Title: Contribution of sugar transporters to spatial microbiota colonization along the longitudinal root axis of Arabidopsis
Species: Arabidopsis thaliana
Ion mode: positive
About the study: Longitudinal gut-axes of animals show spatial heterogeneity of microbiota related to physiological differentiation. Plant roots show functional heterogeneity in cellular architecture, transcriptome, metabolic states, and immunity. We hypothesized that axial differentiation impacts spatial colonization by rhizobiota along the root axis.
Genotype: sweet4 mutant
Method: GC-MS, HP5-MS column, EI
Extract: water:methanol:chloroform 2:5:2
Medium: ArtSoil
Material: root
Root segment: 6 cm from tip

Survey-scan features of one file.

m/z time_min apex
141.0 9.51 2.1e3
187.0 9.51 2.0e3
143.0 9.51 2.0e3
119.0 9.51 1.9e3
95.1 9.51 1.6e4
96.1 9.51 1.6e4
82.1 9.51 1.2e4
157.1 9.51 8.1e3
67.0 9.51 7.6e3
81.0 9.51 6.8e3
68.1 9.51 3.6e3
171.1 9.51 3.2e3
100.0 9.51 2.2e3
172.1 9.51 1.9e3
110.1 9.52 1.7e4
70.1 9.52 1.4e4
86.1 9.52 4.4e3
153.1 9.52 2.1e3
185.0 9.52 1.9e3
255.1 9.55 2.2e3
256.1 9.55 6.8e3
193.0 9.60 1.1e4
91.0 9.60 3.4e3
151.0 9.60 2.7e3
119.0 9.60 1.2e4
191.1 9.60 1.6e4
163.1 9.60 1.5e4
172.1 9.60 1.4e4
146.1 9.60 1.3e4
144.0 9.60 9.3e3
118.0 9.60 9.0e3
70.0 9.60 8.6e3
89.0 9.60 8.5e3
158.0 9.60 8.4e3
86.0 9.60 8.4e3
135.0 9.60 7.3e3
175.0 9.60 7.0e3
88.0 9.60 6.8e3
202.1 9.60 6.0e3
87.0 9.60 5.7e3
85.0 9.60 5.0e3
129.0 9.60 4.9e3
173.0 9.60 4.9e3
262.1 9.60 4.8e3
159.0 9.60 4.7e3
61.0 9.60 4.6e3
142.0 9.60 4.4e3
143.0 9.60 4.4e3
113.0 9.60 4.3e3
162.1 9.60 4.3e3
84.1 9.60 4.3e3
160.0 9.60 3.9e3
192.0 9.60 3.9e3
145.0 9.60 3.2e3
187.0 9.60 3.2e3
98.0 9.60 2.8e3
291.1 9.60 2.7e3
176.0 9.60 2.5e3
161.0 9.60 2.4e3
232.0 9.60 2.3e3
71.1 9.61 4.9e3
231.1 9.61 3.9e3
128.0 9.61 3.7e3
260.1 9.61 2.8e3
120.0 9.61 2.1e3
230.1 9.65 2.0e3
129.0 9.68 3.2e3
202.0 9.72 2.4e3
247.0 9.76 4.5e3
102.0 9.76 1.9e3
101.0 9.76 2.9e3
116.0 9.77 3.4e3
143.0 9.77 3.3e3
233.1 9.77 3.3e3
117.1 9.77 1.1e4
306.1 9.77 5.0e3
234.1 9.77 2.9e3
95.0 9.79 2.0e3
93.0 9.80 1.9e3
136.0 9.80 1.9e3
240.1 9.81 4.4e3
221.1 9.82 6.0e3
144.0 9.82 5.0e3
218.0 9.82 2.5e3
116.1 9.82 1.3e4
133.0 9.82 8.8e3
203.1 9.82 6.9e3
101.0 9.82 4.4e3
335.1 9.82 3.5e3
150.0 9.82 2.6e3
175.0 9.82 2.2e3
245.1 9.82 7.2e3
217.1 9.82 4.6e3
115.0 9.82 2.9e3
204.0 9.82 1.9e3
145.1 9.83 1.2e4
111.1 9.83 4.8e3
219.1 9.83 3.2e3
303.1 9.83 2.2e3
171.0 9.88 3.1e3
205.1 9.90 5.8e3
231.0 9.90 5.0e3
188.0 9.90 4.4e3
175.0 9.90 2.2e3
161.0 9.90 2.1e3
145.0 9.90 1.9e3
102.0 9.90 1.6e4
204.1 9.90 1.5e4
294.1 9.90 1.4e4
72.1 9.90 1.3e4
114.0 9.90 1.3e4
230.1 9.90 1.2e4
103.0 9.90 1.1e4
191.1 9.90 1.1e4
86.1 9.90 1.0e4
115.0 9.90 8.7e3
174.1 9.90 7.2e3
159.1 9.90 7.0e3
146.1 9.90 7.0e3
172.1 9.90 6.9e3
186.1 9.90 6.9e3
160.0 9.90 6.0e3
116.1 9.90 5.3e3
158.0 9.90 5.3e3
216.1 9.90 4.6e3
276.1 9.90 4.2e3
248.1 9.90 4.1e3
135.0 9.90 3.6e3
163.0 9.90 3.3e3
144.0 9.90 3.1e3
173.0 9.90 3.1e3
176.0 9.90 3.1e3
61.0 9.90 2.9e3
190.1 9.90 2.8e3
156.1 9.90 2.8e3
223.0 9.90 2.6e3
189.0 9.90 2.5e3
88.0 9.90 2.2e3
187.0 9.90 1.9e3
87.0 9.90 8.7e3
111.1 9.90 2.9e3
232.0 9.90 2.6e3
177.0 9.90 2.2e3
70.1 9.91 1.5e4
84.1 9.91 1.3e4
198.2 9.91 1.1e4
113.1 9.91 1.1e4
98.1 9.91 9.6e3
112.1 9.91 9.3e3
67.0 9.91 2.6e3
168.1 9.91 1.9e3
99.1 9.91 1.7e4
83.1 9.91 8.7e3
126.1 9.91 8.2e3
141.1 9.91 7.3e3
97.1 9.91 7.1e3
140.1 9.91 5.2e3
155.1 9.91 4.7e3
154.1 9.91 4.2e3
169.1 9.91 3.7e3
199.1 9.91 3.0e3
82.0 9.91 2.8e3
96.0 9.91 2.7e3
68.1 9.91 2.0e3
228.1 9.91 7.6e3
89.0 9.91 4.1e3
157.0 9.91 3.7e3
142.0 9.94 4.7e3
174.1 9.95 7.4e3
181.0 9.98 2.9e3
337.1 9.99 4.0e3
156.1 9.99 3.3e3
238.0 9.99 1.9e3
283.1 9.99 5.9e3
153.0 9.99 2.7e3
261.1 9.99 7.0e3
267.0 9.99 6.8e3
355.1 9.99 6.4e3
158.1 9.99 4.3e3
191.0 9.99 3.4e3
207.0 9.99 2.6e3
281.0 9.99 1.1e4
443.1 9.99 3.5e3
186.0 9.99 2.4e3
204.1 9.99 2.0e3
239.1 10.00 3.3e3
97.0 10.00 3.0e3
254.1 10.00 2.7e3
146.1 10.01 3.3e3
72.1 10.03 9.8e3
111.1 10.03 4.8e3
95.0 10.03 2.1e3
145.1 10.04 1.3e4
114.1 10.04 7.4e3
128.1 10.04 5.2e3
143.1 10.04 4.7e3
303.1 10.04 2.4e3
219.1 10.04 2.3e3
204.0 10.04 2.0e3
174.1 10.05 2.1e3
